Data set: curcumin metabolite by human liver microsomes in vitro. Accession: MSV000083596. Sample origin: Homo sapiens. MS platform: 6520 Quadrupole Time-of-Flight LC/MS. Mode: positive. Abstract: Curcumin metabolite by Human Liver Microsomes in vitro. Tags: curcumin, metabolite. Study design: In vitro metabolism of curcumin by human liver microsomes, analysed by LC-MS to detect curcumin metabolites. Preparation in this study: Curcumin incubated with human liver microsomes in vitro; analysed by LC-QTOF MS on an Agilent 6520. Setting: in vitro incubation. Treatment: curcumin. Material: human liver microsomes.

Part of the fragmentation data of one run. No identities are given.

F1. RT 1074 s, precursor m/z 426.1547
#mass/charge  abundance
57.070  713
59.056  373
90.972  323
93.065  469
98.980  393
103.040  380
117.090  336
136.062  650
139.141  437
157.167  309
162.029  665
166.955  257
169.024  336
184.068  1000
185.107  742
193.030  268
193.110  295
231.164  359
239.136  266
243.211  279
245.146  498
251.846  300
259.151  326
264.097  288
267.036  279
277.982  285
288.840  301
301.818  326
322.298  304
326.927  354
346.985  372
351.179  286
353.209  280
373.127  414
385.107  526
409.221  258

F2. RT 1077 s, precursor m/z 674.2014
#mass/charge  abundance
83.041  552
89.061  1000
90.062  421
133.089  473
171.095  448
184.070  787
191.123  564
219.091  591
233.160  423
239.837  461
270.156  527
304.101  419
304.136  457
350.161  718
359.982  477
366.214  812
378.132  696
396.164  446
410.235  420
410.274  440
446.256  675
457.309  554
459.017  519
476.922  610
539.059  609
539.140  506
608.992  704
616.102  837
617.669  545
623.349  647
638.391  434
638.530  656
639.437  501
640.405  554
653.346  423
657.220  445

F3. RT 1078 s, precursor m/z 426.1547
#mass/charge  abundance
57.068  407
73.031  303
89.062  718
95.083  302
99.042  386
123.008  326
123.079  550
123.123  368
161.030  1000
166.093  387
190.071  337
195.102  412
195.175  587
203.168  834
213.982  406
244.135  412
270.135  412
292.908  501
297.172  430
299.001  330
301.120  503
302.874  462
308.898  651
323.753  301
324.815  360
325.202  317
328.882  859
330.782  400
353.224  431
356.144  464
359.110  395
364.298  496
366.184  435
369.188  322
383.227  299
385.055  389

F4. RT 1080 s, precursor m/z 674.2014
#mass/charge  abundance
59.049  490
59.063  377
86.058  424
90.973  402
109.097  341
109.119  270
117.095  309
133.083  630
184.074  1000
226.060  286
239.139  270
291.149  266
315.183  301
317.169  302
327.175  720
342.990  396
350.162  232
381.269  291
397.141  253
406.206  398
425.222  246
425.352  257
481.108  477
487.402  391
502.686  342
502.735  289
508.142  385
545.922  491
548.673  327
557.750  289
577.328  278
606.718  243
631.458  316
637.438  365
653.591  416
657.474  250

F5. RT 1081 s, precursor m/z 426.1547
#mass/charge  abundance
59.058  704
67.054  475
69.067  495
75.048  470
81.069  864
85.103  402
97.103  1000
101.059  915
101.089  389
123.078  494
127.091  503
133.087  670
136.902  452
143.084  377
151.144  556
161.032  654
163.012  503
185.109  596
191.066  454
222.050  399
253.826  531
259.038  562
293.107  406
294.885  377
306.910  480
311.287  392
321.900  561
324.229  460
327.207  357
329.885  374
334.065  375
360.921  364
363.120  368
366.999  408
368.830  418
382.956  354

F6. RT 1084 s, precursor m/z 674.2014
#mass/charge  abundance
73.027  1000
73.059  229
86.031  293
113.131  500
131.073  244
177.100  338
184.074  413
188.055  297
221.138  584
247.164  808
254.161  245
323.316  352
328.726  272
328.786  244
337.092  405
349.116  394
371.230  228
437.195  342
459.217  343
461.320  658
488.088  312
494.036  240
505.212  305
506.659  350
511.376  284
535.854  236
541.270  369
548.196  272
561.544  543
571.024  352
586.218  258
596.750  262
642.885  228
657.105  254
658.454  485
662.072  257

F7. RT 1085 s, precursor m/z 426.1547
#mass/charge  abundance
57.071  585
69.072  365
83.083  921
85.105  468
89.057  628
96.043  426
97.103  705
101.059  1000
121.099  814
132.989  671
135.119  292
137.129  329
175.082  333
184.074  640
185.112  450
199.020  316
209.063  345
255.114  538
264.273  450
275.050  549
282.828  356
296.036  304
303.193  313
309.157  356
309.268  294
312.894  321
322.301  386
327.200  353
328.913  289
341.285  311
345.133  297
349.913  360
351.889  468
355.236  468
358.055  342
410.118  327

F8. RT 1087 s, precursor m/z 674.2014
#mass/charge  abundance
101.054  631
102.060  939
102.098  406
104.102  449
127.050  361
133.092  897
184.081  788
213.102  768
213.126  348
214.108  513
225.113  562
244.236  438
247.105  527
306.231  359
333.213  372
359.186  628
369.359  455
399.666  366
403.259  665
473.289  835
496.176  738
522.268  389
555.600  1000
555.653  393
557.097  388
562.070  463
562.344  371
569.678  373
572.283  485
585.353  684
615.125  853
617.106  716
617.395  493
617.563  347
629.185  875
648.118  367

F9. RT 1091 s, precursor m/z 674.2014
#mass/charge  abundance
59.048  345
71.087  542
97.064  1000
100.053  197
117.085  431
143.019  514
185.180  169
197.109  284
235.015  249
270.863  268
283.262  170
293.087  274
308.188  171
340.157  413
344.186  232
410.745  258
424.780  226
467.283  235
475.237  523
475.298  230
483.282  183
503.685  186
526.569  174
535.293  187
543.219  199
550.262  203
582.174  174
586.709  426
597.908  197
613.169  239
624.407  363
632.672  177
641.354  187
652.701  469
657.679  329
658.378  175

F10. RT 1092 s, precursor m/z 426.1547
#mass/charge  abundance
57.072  699
59.059  1000
81.065  524
86.092  349
89.059  624
113.094  340
119.074  348
121.062  365
128.126  355
137.090  512
147.107  317
151.859  360
155.060  460
157.074  408
185.014  442
203.133  314
210.003  405
216.942  403
224.987  421
235.858  422
246.827  346
261.100  490
280.913  340
285.931  486
288.124  331
305.200  370
305.849  473
309.275  380
321.090  335
328.009  324
328.894  530
337.173  329
340.271  517
361.883  309
363.327  476
416.150  335

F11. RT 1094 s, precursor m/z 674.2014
#mass/charge  abundance
122.020  464
147.083  216
184.069  691
185.088  230
193.078  257
246.151  268
247.148  324
287.190  464
307.107  612
318.844  398
339.175  1000
360.220  217
363.196  438
369.718  413
397.264  530
405.274  343
441.250  220
442.264  322
463.188  275
495.140  371
506.337  223
509.741  393
523.189  328
530.700  441
535.419  238
551.378  472
570.721  229
571.750  216
583.716  393
589.977  270
608.192  450
615.300  334
617.849  350
623.477  234
648.789  266
660.679  228

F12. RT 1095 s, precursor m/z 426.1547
#mass/charge  abundance
56.045  374
57.071  399
71.084  342
75.048  337
83.049  440
88.042  633
97.101  489
101.054  366
113.964  453
123.073  339
147.036  335
151.072  523
165.163  423
194.961  563
198.928  343
213.000  375
247.126  402
251.839  340
257.936  348
265.225  333
282.056  369
287.226  361
301.137  816
309.077  402
311.285  555
320.067  413
321.175  321
323.859  495
326.236  475
334.334  350
340.863  329
350.095  549
381.986  418
383.274  1000
391.318  703
392.328  364

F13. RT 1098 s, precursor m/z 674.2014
#mass/charge  abundance
117.092  475
184.068  1000
196.984  309
219.133  348
225.958  302
227.068  313
255.146  377
274.124  407
318.110  457
331.190  275
391.328  317
400.335  279
407.452  320
412.259  464
456.925  346
482.310  311
484.271  719
484.345  305
488.219  282
506.367  463
511.697  538
511.979  525
534.281  287
543.416  375
560.192  453
561.247  364
587.345  279
600.717  299
602.872  288
607.159  319
607.909  898
612.439  527
613.289  539
629.106  539
640.043  330
668.199  536

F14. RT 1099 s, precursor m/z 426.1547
#mass/charge  abundance
60.059  259
82.075  333
83.084  262
89.056  300
96.086  451
97.063  292
99.049  391
104.103  332
127.081  360
135.115  339
140.042  404
149.130  394
161.021  260
162.031  594
162.058  300
163.015  1000
177.119  431
177.157  323
185.011  338
230.071  274
235.086  279
253.099  395
261.145  308
280.862  350
293.173  461
295.183  346
311.292  258
318.173  641
324.319  442
335.867  267
339.213  277
353.211  339
374.173  304
383.251  302
409.264  448
411.274  338

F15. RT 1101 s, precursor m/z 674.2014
#mass/charge  abundance
104.103  1000
113.058  469
133.107  486
155.955  315
177.111  442
177.143  319
178.176  252
184.070  837
185.082  305
197.064  566
205.187  484
233.175  331
250.971  496
291.160  558
291.208  265
317.191  602
333.302  402
384.454  250
397.278  485
399.202  511
399.269  364
417.008  364
489.395  309
490.351  323
491.044  605
492.152  288
518.260  293
519.248  553
541.620  299
554.371  308
567.611  530
567.713  532
589.904  357
600.732  358
610.848  429
622.016  278

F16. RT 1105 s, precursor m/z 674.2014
#mass/charge  abundance
115.072  460
117.094  844
140.076  397
178.111  935
180.071  492
183.121  465
184.066  845
199.139  459
233.209  595
273.183  448
275.124  594
307.105  371
324.137  412
335.211  386
399.166  385
415.304  406
415.343  383
428.301  457
454.869  830
487.704  625
495.159  986
497.190  388
505.283  560
518.981  620
533.474  420
563.704  642
569.485  627
569.541  348
577.039  363
578.708  1000
592.309  500
596.716  480
605.376  471
606.474  471
647.184  520
658.342  347

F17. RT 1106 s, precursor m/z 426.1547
#mass/charge  abundance
71.086  814
81.070  811
121.079  442
127.079  678
130.159  518
148.111  473
155.097  477
161.031  789
165.156  459
185.127  459
187.223  609
195.081  466
201.162  437
201.246  436
207.062  636
217.073  718
220.926  412
237.950  491
285.185  450
286.928  496
308.265  474
308.873  586
309.042  548
309.164  496
315.122  743
322.308  571
337.177  594
348.137  583
349.130  412
350.922  481
353.240  477
356.163  566
370.894  1000
375.172  445
379.194  581
382.810  473

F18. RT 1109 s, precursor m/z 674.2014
#mass/charge  abundance
133.080  547
137.065  497
161.121  863
167.077  480
176.127  753
177.105  854
184.082  563
294.091  481
331.178  808
331.220  396
346.161  540
370.345  824
476.050  435
495.262  550
497.181  438
533.318  600
538.949  641
539.720  394
563.765  520
584.687  579
589.343  499
590.741  562
601.079  462
602.927  649
605.876  945
606.726  924
614.983  825
617.439  467
620.366  457
621.451  715
635.128  466
635.299  1000
640.041  517
657.490  541
658.387  461
659.444  526

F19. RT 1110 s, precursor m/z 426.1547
#mass/charge  abundance
57.070  501
69.066  302
81.028  400
83.049  448
109.094  297
111.076  337
123.080  335
123.113  313
125.036  359
129.054  415
151.113  315
161.032  530
167.099  629
181.113  481
188.013  513
188.959  434
205.113  305
229.092  294
243.097  329
244.883  331
255.106  324
270.139  530
275.912  318
299.221  547
307.135  376
310.880  290
311.292  1000
317.136  296
319.184  650
339.074  453
345.978  382
349.176  423
367.210  412
371.187  533
383.045  353
409.303  643

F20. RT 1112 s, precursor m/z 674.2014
#mass/charge  abundance
69.046  206
99.038  176
117.092  451
147.062  163
151.109  184
155.035  297
155.113  201
179.087  226
184.073  1000
233.081  222
266.139  447
295.114  163
306.222  167
309.193  390
376.087  292
386.822  323
411.107  171
443.139  279
457.755  273
458.782  170
486.807  163
497.172  196
525.314  198
551.082  181
557.753  186
558.102  255
558.147  249
571.726  171
573.264  271
578.337  197
583.895  189
615.363  249
615.484  208
616.336  228
619.133  163
659.338  172

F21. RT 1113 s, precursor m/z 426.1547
#mass/charge  abundance
56.940  518
59.060  951
71.084  782
81.073  430
85.102  576
90.975  642
95.085  547
101.059  416
129.096  524
140.067  554
149.132  995
159.112  774
161.023  1000
171.117  395
177.157  433
183.094  484
199.092  572
223.129  392
224.875  584
228.940  735
243.096  517
253.135  550
255.099  429
258.834  436
265.133  690
281.130  449
298.193  556
309.259  458
316.122  409
333.171  516
341.010  450
353.226  430
366.963  409
381.162  404
383.270  794
384.894  397

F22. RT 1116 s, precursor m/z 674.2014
#mass/charge  abundance
97.067  675
101.056  711
125.119  270
162.082  268
184.073  1000
231.051  260
231.204  240
244.953  311
299.052  288
309.184  320
315.163  573
335.180  345
385.347  252
431.240  313
478.331  395
497.164  259
509.695  246
512.340  239
520.355  289
520.397  247
528.740  262
544.256  354
545.649  267
550.746  358
555.079  308
575.360  349
587.377  276
606.342  343
615.915  295
622.607  510
628.017  251
634.478  382
635.967  269
637.902  345
644.213  430
652.376  272

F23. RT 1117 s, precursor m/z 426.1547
#mass/charge  abundance
55.050  320
60.080  324
71.084  583
73.057  386
81.070  564
125.062  669
147.999  377
152.977  403
163.116  422
167.137  331
184.071  1000
211.167  516
249.861  392
269.940  307
279.211  321
282.991  417
299.185  442
300.908  416
305.226  413
307.253  335
309.280  488
309.828  702
315.016  426
321.117  406
326.844  521
328.864  350
337.229  374
338.863  371
346.061  320
353.268  362
354.935  389
368.821  329
371.300  428
383.268  352
385.257  488
409.738  422

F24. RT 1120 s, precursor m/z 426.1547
#mass/charge  abundance
59.060  674
69.071  738
87.046  743
88.980  674
91.051  404
101.058  922
124.073  442
142.134  377
161.033  575
161.122  552
173.090  458
184.076  1000
203.135  692
209.013  371
212.095  565
217.112  472
239.113  513
243.182  553
255.067  485
255.118  428
279.852  567
281.754  402
283.079  662
306.956  671
326.290  500
327.205  845
328.821  413
331.907  410
339.924  592
346.849  448
370.181  907
371.169  453
382.882  615
383.276  718
387.203  569
388.069  473

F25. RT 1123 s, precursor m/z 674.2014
#mass/charge  abundance
59.049  522
85.096  523
131.036  212
184.072  1000
185.126  419
185.183  229
291.165  210
298.168  590
327.283  275
362.282  292
369.361  348
402.271  665
416.329  479
422.126  263
422.301  211
447.103  208
487.956  221
495.167  205
499.033  257
517.407  215
526.324  231
532.175  236
534.714  285
543.475  271
550.149  295
555.157  211
559.130  208
565.115  229
570.736  216
574.135  299
575.423  274
604.708  629
628.689  343
629.181  653
631.348  219
640.348  209

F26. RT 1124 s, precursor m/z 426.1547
#mass/charge  abundance
60.042  553
95.078  496
109.061  596
109.096  498
111.067  772
115.075  542
135.084  570
143.084  451
157.122  613
161.029  461
163.146  790
164.107  491
164.153  503
167.114  807
171.110  599
175.110  782
191.918  462
195.098  495
198.027  681
209.118  585
223.056  565
243.201  586
259.184  463
276.018  520
296.858  478
307.255  639
308.149  494
309.271  1000
311.312  504
323.213  538
343.129  621
352.849  526
369.192  454
383.263  857
383.295  740
384.246  520

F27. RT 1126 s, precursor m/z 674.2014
#mass/charge  abundance
57.068  427
71.082  696
89.059  276
107.968  566
143.101  266
159.112  305
184.070  1000
191.132  419
199.219  295
207.162  329
216.071  226
224.176  501
237.147  345
287.163  356
339.240  312
357.884  396
390.919  315
433.145  217
434.766  627
443.390  223
457.125  269
459.295  312
493.795  410
507.341  271
527.858  281
564.089  244
566.218  441
570.779  247
587.391  381
595.740  368
597.206  304
612.100  289
630.889  266
630.960  228
639.286  308
639.392  427

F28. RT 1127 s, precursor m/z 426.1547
#mass/charge  abundance
61.079  1000
75.044  466
85.101  479
95.081  992
97.063  725
100.992  687
109.098  488
123.117  483
124.076  537
127.066  444
140.062  603
151.141  660
161.017  445
165.085  782
181.147  737
184.051  603
193.118  461
219.010  688
268.100  457
268.852  825
285.022  454
303.184  708
311.309  715
319.136  681
324.852  852
326.018  663
349.124  737
350.836  822
351.931  479
352.790  518
383.267  738
384.222  454
394.202  586
399.261  602
401.200  642
409.280  514

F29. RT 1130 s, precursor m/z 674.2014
#mass/charge  abundance
123.118  226
133.080  548
137.055  474
184.063  1000
184.102  416
199.128  385
236.033  292
249.133  342
255.137  251
260.145  798
278.209  239
280.154  413
297.274  244
315.023  271
317.246  661
336.144  369
366.259  244
412.213  320
419.102  312
464.255  320
478.326  248
496.707  252
499.372  310
511.158  233
511.744  248
515.757  377
543.726  266
566.605  225
578.720  377
585.068  228
586.988  244
596.178  287
635.926  370
653.344  283
654.864  291
659.968  260

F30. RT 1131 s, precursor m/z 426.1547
#mass/charge  abundance
59.050  972
73.072  652
87.073  441
98.071  438
121.097  506
125.056  510
125.090  535
125.998  375
133.079  462
137.133  425
161.026  824
162.138  442
162.968  544
163.032  562
179.042  424
193.038  721
196.856  1000
206.108  390
222.966  569
223.123  436
226.069  422
263.118  391
271.954  407
281.145  377
287.872  514
289.160  637
289.204  543
292.193  706
301.870  384
304.064  422
309.161  430
311.293  816
324.817  479
363.796  418
371.144  719
411.292  532

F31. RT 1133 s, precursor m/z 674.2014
#mass/charge  abundance
59.050  592
59.067  323
71.104  244
121.054  286
162.079  599
184.076  1000
200.117  318
201.068  470
204.075  612
259.050  299
301.152  303
310.943  288
319.027  518
335.014  610
343.216  333
376.335  344
382.218  500
383.355  351
384.344  598
422.832  325
464.263  328
511.741  237
552.798  243
557.664  337
586.348  296
588.350  439
590.780  244
605.363  278
614.644  300
628.248  667
628.320  259
636.805  236
650.369  240
656.368  280
657.740  325
658.419  601

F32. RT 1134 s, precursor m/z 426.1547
#mass/charge  abundance
73.023  407
101.062  422
109.100  1000
111.045  543
133.086  531
137.054  706
147.072  409
150.991  416
155.113  606
158.159  484
161.030  933
163.024  680
175.092  602
181.021  934
186.902  503
208.058  429
210.158  451
247.052  502
273.194  503
274.202  403
285.843  539
297.055  458
303.200  421
307.243  530
308.254  546
308.834  535
309.278  502
316.850  588
325.885  429
339.075  593
345.267  497
351.833  520
355.239  439
364.928  479
379.114  436
383.266  675

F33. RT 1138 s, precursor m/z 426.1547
#mass/charge  abundance
59.050  671
87.107  504
111.042  948
111.096  398
112.045  458
131.083  608
133.001  405
141.092  414
142.940  408
161.001  649
161.029  540
162.025  446
165.090  629
185.110  754
193.075  449
212.981  429
213.148  655
220.035  511
231.201  553
255.111  427
255.151  400
255.915  470
271.241  721
285.885  401
293.077  433
295.153  598
319.206  532
327.846  1000
331.056  501
351.172  488
357.041  534
363.275  505
383.263  434
385.351  564
399.257  547
426.154  513

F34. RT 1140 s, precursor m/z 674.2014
#mass/charge  abundance
133.100  919
134.099  704
141.120  713
143.104  553
177.118  456
215.159  560
219.042  617
237.034  572
283.262  980
328.305  544
349.209  417
353.169  624
371.780  512
383.213  519
395.863  596
420.316  477
435.168  445
443.389  604
444.865  407
453.242  558
480.714  519
483.310  492
524.976  622
553.133  469
557.251  405
561.364  765
591.903  593
594.975  417
612.961  1000
616.413  432
616.689  646
617.244  477
627.144  603
629.975  415
633.297  484
657.805  739

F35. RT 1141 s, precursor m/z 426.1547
#mass/charge  abundance
72.046  368
81.066  331
109.065  396
109.099  311
117.058  631
139.064  391
151.076  362
151.167  406
156.068  303
161.126  921
163.017  557
163.054  557
180.101  375
183.058  750
208.924  351
223.201  299
254.112  400
260.071  434
282.787  312
294.798  378
301.842  355
303.220  448
310.815  613
311.166  317
321.119  1000
323.198  399
341.189  350
346.979  332
348.980  817
359.173  449
362.170  356
362.219  529
369.764  355
374.944  356
387.268  569
405.092  521

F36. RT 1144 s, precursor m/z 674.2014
#mass/charge  abundance
155.021  518
184.075  990
191.101  300
195.102  617
211.026  468
316.187  601
317.175  1000
318.801  275
321.147  318
373.840  248
374.170  317
403.281  433
416.981  383
444.374  560
488.353  255
539.855  279
544.058  453
548.719  402
556.117  281
567.385  381
584.146  755
593.336  367
598.552  252
601.080  281
621.163  337
630.896  411
633.352  570
638.279  262
640.550  410
641.159  274
641.362  295
647.772  360
656.343  267
658.347  269
658.391  273
659.331  403

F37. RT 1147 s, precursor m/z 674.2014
#mass/charge  abundance
71.086  483
89.068  376
173.126  323
201.166  1000
213.025  358
243.016  514
253.115  853
257.217  523
270.881  529
291.140  318
316.795  364
317.185  510
334.947  457
337.156  544
364.814  346
387.149  512
395.269  773
445.245  317
461.275  388
485.144  563
496.687  330
499.286  637
508.407  480
558.655  560
571.111  495
582.852  333
585.918  443
586.765  474
615.055  384
615.271  496
615.780  659
616.274  507
618.018  313
631.201  376
638.327  352
641.404  391

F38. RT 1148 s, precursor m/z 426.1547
#mass/charge  abundance
59.045  337
80.944  302
85.026  350
93.070  466
97.102  947
103.958  319
117.955  344
123.120  342
127.075  387
137.131  307
145.004  382
161.029  762
161.064  364
163.018  531
196.057  306
205.193  358
239.067  324
247.857  305
259.822  352
268.133  370
300.875  334
303.191  376
304.786  399
307.096  355
307.265  488
310.881  458
321.122  745
322.125  398
343.082  309
353.800  365
356.868  456
363.144  453
373.317  323
383.265  1000
384.280  306
387.008  453

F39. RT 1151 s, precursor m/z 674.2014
#mass/charge  abundance
73.066  440
97.064  271
97.104  303
134.091  326
140.022  457
149.126  350
161.121  331
184.068  1000
195.146  420
211.900  527
223.094  597
271.177  288
277.239  343
317.171  570
318.792  353
336.175  312
353.211  416
367.220  329
388.359  264
389.102  517
397.978  333
428.208  793
455.113  613
456.805  564
461.249  427
497.160  365
503.253  388
531.323  353
534.837  387
557.064  578
609.299  611
616.768  277
628.961  316
629.095  338
646.964  295
657.497  306

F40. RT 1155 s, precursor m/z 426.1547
#mass/charge  abundance
71.079  388
104.099  409
111.110  371
142.003  384
145.005  691
150.130  686
155.022  370
161.029  436
184.069  887
185.114  883
190.169  573
201.057  373
211.998  421
212.058  626
233.109  463
234.186  439
245.185  452
261.041  612
270.102  912
302.149  435
305.130  517
305.199  408
308.850  660
308.887  382
321.127  1000
324.948  492
327.054  533
338.847  685
345.296  493
347.092  419
351.243  495
363.315  444
365.061  413
368.233  460
383.272  421
392.326  593
